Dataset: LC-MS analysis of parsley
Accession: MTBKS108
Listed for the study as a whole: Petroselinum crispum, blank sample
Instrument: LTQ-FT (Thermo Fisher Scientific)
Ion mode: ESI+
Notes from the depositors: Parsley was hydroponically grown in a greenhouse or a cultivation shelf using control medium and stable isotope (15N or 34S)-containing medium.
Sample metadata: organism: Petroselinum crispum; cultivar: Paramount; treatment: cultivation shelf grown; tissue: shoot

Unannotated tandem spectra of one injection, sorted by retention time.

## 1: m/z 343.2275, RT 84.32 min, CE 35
#Ion m/z|RelativeIntensity
123.1021|206
137.0584|295
149.0796|627
150.0779|603
160.9850|273
162.9229|575
175.1233|317
177.0389|2320
178.0932|973
188.9511|440
192.0509|295
201.0891|617
221.1231|493
221.9994|233
227.2613|419
243.2253|572
245.1482|3964
246.1383|2793
259.1308|383
260.1094|884
262.3051|340
263.2407|257
287.3326|418
288.2178|632
298.2371|412
303.0148|493
307.2943|774
308.1859|704
313.1492|259
315.3752|706
325.3668|8080
326.2698|9999
327.0573|635
334.9274|201

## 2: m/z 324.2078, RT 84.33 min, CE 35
#Ion m/z|RelativeIntensity
212.1627|385
268.1385|9999
306.2590|210

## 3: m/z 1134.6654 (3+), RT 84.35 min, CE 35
#Ion m/z|RelativeIntensity
658.3831|3906
704.5643|3161
866.3396|2231
870.9785|2229
917.9694|3161
987.8199|4577
1006.0317|1672
1074.9846|2447
1282.9270|5956
1364.5912|9999
1407.6949|3908
1415.3970|3784
1440.3790|1665
1441.2118|7060
1457.8693|3720
1458.5441|2409
1506.1714|1855

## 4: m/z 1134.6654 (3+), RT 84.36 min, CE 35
#Ion m/z|RelativeIntensity
469.1689|770
487.2823|1304
657.1420|902
820.2639|4516
923.5372|1401
958.7008|2180
959.3220|3176
985.1851|2688
986.0503|1238
994.2771|5571
998.4860|1279
1050.9387|9999
1051.8053|1836
1122.7883|2978
1181.1732|5268
1181.8584|882
1189.0186|835
1189.7073|907
1209.7366|7026
1283.1444|9086
1283.8496|1953
1302.3651|3418
1303.2325|1077
1364.3000|3078
1365.0370|3344
1407.6973|1104
1408.4296|3674
1415.3264|1611
1416.3759|1712
1440.9446|3210
1458.5739|8388
1459.4885|1410
1486.6796|1805
1515.5406|1208
1557.6254|1866
1670.5179|1313

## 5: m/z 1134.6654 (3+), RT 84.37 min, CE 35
#Ion m/z|RelativeIntensity
972.4388|5644
991.7759|2411
998.8104|2949
1041.9324|5956
1089.2615|3791
1120.1505|7753
1440.3693|9999

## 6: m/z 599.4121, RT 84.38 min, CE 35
#Ion m/z|RelativeIntensity
171.0183|399
191.2377|265
203.1583|379
206.9694|810
221.1384|3215
222.2552|265
237.2903|492
245.1595|379
286.3172|274
303.2543|341
307.2036|453
321.3582|359
377.3197|868
379.3570|265
391.3455|1490
408.2123|264
415.2802|398
417.3840|567
419.4789|397
434.3668|303
435.1031|341
441.3321|829
451.2914|359
493.7252|341
507.5439|4846
515.5163|417
535.6096|453
545.5161|303
551.0083|284
556.9640|396
557.7852|322
558.5007|415
563.5359|755
571.3669|696
581.4658|9999
582.8971|398

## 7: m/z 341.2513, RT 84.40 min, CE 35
#Ion m/z|RelativeIntensity
108.9220|204
121.0766|375
134.9942|686
147.0574|258
149.0816|428
151.1116|248
157.0352|231
165.0230|246
172.9761|211
203.1474|210
205.2065|217
217.1781|564
231.2110|410
243.2246|565
245.1615|313
247.3054|957
305.2553|307
312.3327|253
323.2715|9999

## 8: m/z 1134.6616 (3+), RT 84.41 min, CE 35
#Ion m/z|RelativeIntensity
657.2249|781
816.0946|539
820.4490|2033
838.1298|1555
866.5530|3012
890.5881|779
958.5991|2563
964.6106|658
985.7157|715
994.3881|1016
995.4158|1197
1005.0546|718
1012.4971|898
1024.5701|718
1030.3673|896
1050.6189|6503
1053.2841|657
1081.7604|1794
1099.0236|718
1107.0651|658
1116.1442|1077
1122.9789|2453
1189.3502|719
1209.2834|5048
1210.0320|3637
1283.0200|7870
1344.0885|838
1364.4363|718
1408.5691|658
1415.4747|7958
1431.0448|895
1440.2223|2209
1458.7780|9999
1505.8317|779
1515.2740|778
1534.8859|904

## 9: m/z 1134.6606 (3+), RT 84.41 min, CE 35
#Ion m/z|RelativeIntensity
487.2219|1987
657.3352|3413
954.5715|3415
985.0649|5693
1050.5945|6830
1088.9559|5395
1107.1863|2280
1209.3046|7240
1302.3210|7685
1364.4723|7680
1440.4093|5483
1458.5259|9999
1515.5210|3701

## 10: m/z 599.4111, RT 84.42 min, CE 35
#Ion m/z|RelativeIntensity
206.9833|445
211.0716|592
215.1002|592
221.1221|3596
247.0813|803
281.1796|425
291.3008|823
349.3065|388
364.4165|486
375.2313|488
391.6644|1418
396.8201|467
419.3495|678
423.3766|550
427.4896|1139
430.7461|468
441.4405|1457
449.3167|467
465.5236|384
467.6848|297
471.4083|297
476.8203|413
495.4966|297
507.5269|9999
515.5807|635
524.4364|298
537.4481|340
539.7556|1356
541.2717|340
557.4140|382
572.2173|424
576.0829|467
581.3647|8280
587.8524|361
589.8029|1500
590.4796|318

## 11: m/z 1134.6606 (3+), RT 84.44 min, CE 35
#Ion m/z|RelativeIntensity
710.8828|8212
774.0181|7060
972.0498|6440
1004.6370|9999
1117.2213|7646
1486.7020|7665

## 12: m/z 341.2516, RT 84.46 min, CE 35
#Ion m/z|RelativeIntensity
109.0518|231
121.0687|361
123.0718|210
135.0424|563
149.0910|553
150.9249|293
161.0775|211
173.0363|227
183.0985|201
187.0775|224
189.1128|413
191.1496|332
203.1791|366
217.1409|1068
228.8029|238
231.1320|748
243.2030|475
245.2219|394
247.2849|728
257.2234|336
259.1728|227
271.1867|279
285.2678|227
299.2871|413
305.2393|251
323.2784|9999

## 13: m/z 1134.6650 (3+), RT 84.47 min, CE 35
#Ion m/z|RelativeIntensity
469.1930|857
570.1843|1614
657.2798|906
820.0045|2561
820.6250|1308
866.7150|1763
897.1576|1060
923.4392|909
947.1758|665
958.7390|3264
994.1128|9003
994.8170|1037
1042.4590|756
1044.2196|1361
1050.6830|3415
1107.4365|760
1114.4120|874
1117.0669|1006
1118.0178|657
1124.0173|1968
1180.9543|858
1189.4856|766
1209.6244|4069
1272.2576|757
1282.9846|9999
1364.7877|1207
1365.4596|805
1408.0082|2573
1415.6532|4670
1440.3632|2472
1441.5704|757
1458.5369|8476
1486.4990|3567
1515.2765|1058
1670.5992|1667
1872.9719|1008

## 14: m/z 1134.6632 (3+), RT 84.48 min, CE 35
#Ion m/z|RelativeIntensity
819.6124|2612
820.5132|5434
985.6113|3039
1052.8887|5434
1090.0713|2392
1102.7081|3469
1116.6720|2394
1208.9628|2169
1283.0363|3908
1286.6439|3298
1415.3082|1955
1431.3807|3903
1440.9813|9999
1458.6671|4619

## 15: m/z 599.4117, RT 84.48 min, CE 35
#Ion m/z|RelativeIntensity
181.1863|391
203.1941|625
213.0085|448
221.1555|3269
227.1897|365
243.0892|700
274.1227|467
287.2735|701
299.2570|1296
311.3181|1276
312.0797|657
319.7184|521
341.1635|702
353.0773|805
355.6843|418
364.1326|652
369.2955|364
373.3701|498
377.2328|1323
379.2827|364
386.9824|887
391.3305|1972
441.3759|442
445.3541|571
479.2219|572
507.4589|7592
519.3560|365
525.3780|1717
539.6716|495
553.1312|473
563.7002|779
567.1838|599
571.4427|754
576.2106|885
581.3988|9999
591.0995|417

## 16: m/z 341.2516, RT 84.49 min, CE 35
#Ion m/z|RelativeIntensity
109.0249|257
120.9925|241
122.9412|275
145.0667|415
149.0893|259
161.1082|231
163.0082|627
164.9917|287
177.0629|602
179.2135|216
191.1309|381
203.0168|203
207.1255|243
209.1975|235
221.1918|1721
227.2778|443
233.2671|200
243.1457|237
245.1379|1448
247.1447|287
263.0779|309
269.1483|394
287.1823|586
301.3013|239
307.3008|606
325.3711|9999

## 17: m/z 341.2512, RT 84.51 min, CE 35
#Ion m/z|RelativeIntensity
109.0221|233
121.0258|534
135.1025|782
149.0593|479
151.1027|416
165.1574|266
189.1860|250
191.1097|454
203.1987|371
217.1192|876
229.2004|219
231.0998|579
243.2736|313
245.2194|415
247.2616|801
257.3040|380
259.1792|216
271.2446|281
285.2904|428
299.2018|305
305.3032|558
323.2892|9999

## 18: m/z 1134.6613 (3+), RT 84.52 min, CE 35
#Ion m/z|RelativeIntensity
588.0434|2607
588.6917|737
657.4758|1142
820.3427|2123
838.4712|979
958.5917|3437
985.3608|3906
987.4401|1062
995.8628|985
1010.5426|1546
1038.2083|2771
1042.5115|3091
1050.8083|6581
1106.5552|979
1116.5403|814
1123.1257|1057
1136.4601|978
1180.6674|7309
1209.3623|9174
1282.6515|3906
1283.4453|4560
1302.1179|2683
1364.7638|4062
1366.4512|1222
1407.9576|4797
1415.4235|5698
1440.1915|899
1441.0565|979
1458.4794|9999
1459.1029|2427
1460.8557|989
1487.0076|738
1558.8790|1468
1670.5461|1138
1827.5613|1142
1972.1443|816

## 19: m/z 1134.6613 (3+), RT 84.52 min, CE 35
#Ion m/z|RelativeIntensity
1088.9600|4697
1115.0229|5888
1116.2789|7646
1282.5382|9999

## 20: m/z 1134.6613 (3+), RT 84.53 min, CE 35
#Ion m/z|RelativeIntensity
588.3772|1180
820.5466|1805
821.3966|884
838.2456|1367
923.6334|3383
959.1318|5532
985.2472|1733
986.2206|1260
994.4742|7372
995.2739|4746
999.0117|1037
1043.3063|1031
1051.0823|5654
1051.8652|1400
1109.6442|738
1181.0360|4838
1181.8861|2181
1210.0255|4123
1210.7489|983
1270.2954|995
1283.2263|6415
1284.0396|2287
1302.7133|1587
1303.8811|994
1364.8660|4914
1401.2260|1108
1408.9005|4375
1415.5648|3418
1416.6226|2389
1440.9338|1135
1441.5691|1366
1459.2117|9999
1460.1742|1950
1486.5577|1434
1558.7281|709
1853.5875|776

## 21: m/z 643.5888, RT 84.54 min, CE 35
#Ion m/z|RelativeIntensity
232.9800|535
241.2917|677
255.2375|1269
271.1232|668
389.2104|1468
399.2720|735
415.4106|602
435.4539|1067
437.1799|606
457.3536|475
458.0996|676
472.9935|2192
479.8459|1069
483.4498|935
494.4015|1341
496.7664|939
505.6693|2707
545.6912|804
550.4494|602
553.5444|2001
558.8181|760
562.4387|1603
580.2678|937
581.1237|669
583.4745|478
597.2796|1401
598.8978|894
603.1992|1003
604.1436|602
607.1066|1070
608.9579|1068
609.6043|536
611.2011|669
615.2292|2527
625.4583|9999
626.1113|988

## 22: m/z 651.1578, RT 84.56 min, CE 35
#Ion m/z|RelativeIntensity
271.1167|9999
433.2311|283
475.2382|658
519.1978|7216
565.2853|718
632.6517|230
633.4941|524

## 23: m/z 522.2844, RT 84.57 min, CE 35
#Ion m/z|RelativeIntensity
184.0560|345
337.2833|9999
491.1201|213
503.4104|1632
504.4875|2846

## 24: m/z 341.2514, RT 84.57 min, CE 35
#Ion m/z|RelativeIntensity
109.0002|284
135.0495|358
145.0217|344
151.0132|262
161.0073|235
163.0748|327
177.0328|249
189.1243|239
207.2020|341
209.0312|219
218.1558|208
221.0547|1980
243.0913|232
245.1628|1186
247.2604|493
259.1903|324
263.2062|716
287.1997|463
297.3137|228
301.2224|235
307.3149|973
323.8103|572
325.2605|9999

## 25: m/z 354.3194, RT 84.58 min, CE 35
#Ion m/z|RelativeIntensity
295.3476|498
313.2038|9999
331.1470|4597
336.2962|1809

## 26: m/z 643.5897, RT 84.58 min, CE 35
#Ion m/z|RelativeIntensity
269.2133|754
284.0150|1174
306.0592|1257
332.9709|1007
355.2585|2173
380.9637|670
382.8500|1432
387.3671|840
398.0416|1173
433.4214|757
453.2839|1172
481.4205|1091
548.2329|1020
552.4450|923
553.9870|1118
558.3115|1604
561.9849|1186
573.5003|1257
583.3715|1340
592.7281|1507
602.0535|1963
612.2851|1006
613.4341|1257
614.2894|837
615.3176|1435
625.6021|9999
626.5194|999
634.7206|2925
639.3465|923

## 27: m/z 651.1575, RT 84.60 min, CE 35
#Ion m/z|RelativeIntensity
271.1185|9999
433.1804|465
475.2559|251
501.1805|527
519.1835|7104
564.7746|241
565.4807|242
632.7061|467

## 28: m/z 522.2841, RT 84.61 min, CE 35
#Ion m/z|RelativeIntensity
184.1237|663
337.3608|9999
458.1855|280
476.2281|279
486.3506|233
503.4355|1691
504.4348|1573

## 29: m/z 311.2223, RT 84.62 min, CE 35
#Ion m/z|RelativeIntensity
211.1265|238
275.2864|406
293.2406|9999

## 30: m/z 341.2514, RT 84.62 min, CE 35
#Ion m/z|RelativeIntensity
109.0854|205
121.0058|290
123.1009|309
134.9666|259
145.0618|348
151.1009|321
161.0079|211
163.0975|535
203.1145|318
209.1349|318
221.0623|1461
245.1582|792
249.2386|255
263.3018|385
287.2879|238
307.2669|804
325.3520|9999

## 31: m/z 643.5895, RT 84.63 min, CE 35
#Ion m/z|RelativeIntensity
208.8682|1979
292.9529|1460
309.2390|1727
351.3724|1203
355.1460|940
364.6580|1048
382.0756|1276
388.0682|1047
424.8915|1047
445.0659|1999
499.4253|737
517.5161|737
539.3168|1777
543.5047|2126
545.5901|737
547.5489|836
551.6267|2085
555.9883|644
565.2957|1149
568.2463|1369
579.5322|2812
583.5122|3745
597.0734|943
600.1287|2085
607.4969|1372
613.6086|2116
614.4449|942
625.4009|9999
626.1006|2876
634.7947|2297

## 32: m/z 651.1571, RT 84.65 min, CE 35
#Ion m/z|RelativeIntensity
271.1470|9999
403.1428|287
433.1208|508
475.0955|210
519.2442|6786
565.1891|570

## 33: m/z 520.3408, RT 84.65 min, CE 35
#Ion m/z|RelativeIntensity
184.0570|2851
470.2692|298
502.4442|9999

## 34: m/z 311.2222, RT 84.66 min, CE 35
#Ion m/z|RelativeIntensity
211.1163|258
275.1295|459
293.2448|9999

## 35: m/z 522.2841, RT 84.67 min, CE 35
#Ion m/z|RelativeIntensity
184.1369|541
337.2867|9999
337.8962|237
473.4943|209
475.9197|339
503.3181|1572
504.4412|2109

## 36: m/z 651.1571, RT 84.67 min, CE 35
#Ion m/z|RelativeIntensity
271.0661|9999
272.1457|3347
403.3741|220
433.0280|466
434.1367|243
475.2505|323
501.0705|307
519.1310|5986
520.1485|3935
565.2236|270
633.3622|331
634.6884|359

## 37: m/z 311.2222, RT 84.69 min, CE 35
#Ion m/z|RelativeIntensity
275.2270|666
293.2495|9999

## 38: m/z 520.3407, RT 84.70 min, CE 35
#Ion m/z|RelativeIntensity
183.9819|3964
270.2958|312
271.1742|210
293.0007|203
415.9035|334
460.0455|230
502.3795|9999
503.1823|251

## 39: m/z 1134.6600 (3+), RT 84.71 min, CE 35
#Ion m/z|RelativeIntensity
487.3978|681
642.7810|894
657.1555|1279
749.1592|726
820.3721|1843
821.6564|689
839.3497|926
866.9825|1481
923.4930|1925
958.7296|6152
959.3444|882
985.3136|3193
986.5208|1562
994.5282|6620
1050.5757|1379
1051.2058|3332
1124.9004|856
1181.2264|2270
1189.4979|572
1209.6244|5126
1283.2760|4743
1302.6267|1355
1364.8987|2339
1365.6545|962
1399.0385|890
1408.1102|1529
1415.4288|2275
1416.8816|893
1440.8993|1149
1441.6853|748
1458.7667|9999
1459.6218|2391
1487.0223|751
1515.3738|1036
1533.1021|641
1670.8019|891

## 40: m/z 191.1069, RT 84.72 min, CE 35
#Ion m/z|RelativeIntensity
68.9449|200
78.9529|343
90.9140|936
92.9846|495
94.8606|222
104.9201|950
106.9410|856
116.9949|1385
118.9791|596
121.0451|602
131.0157|449
135.0097|1024
145.0087|6015
147.0744|282
148.9999|1975
153.0155|226
155.0061|5361
160.9985|226
162.9896|5112
173.0059|9999
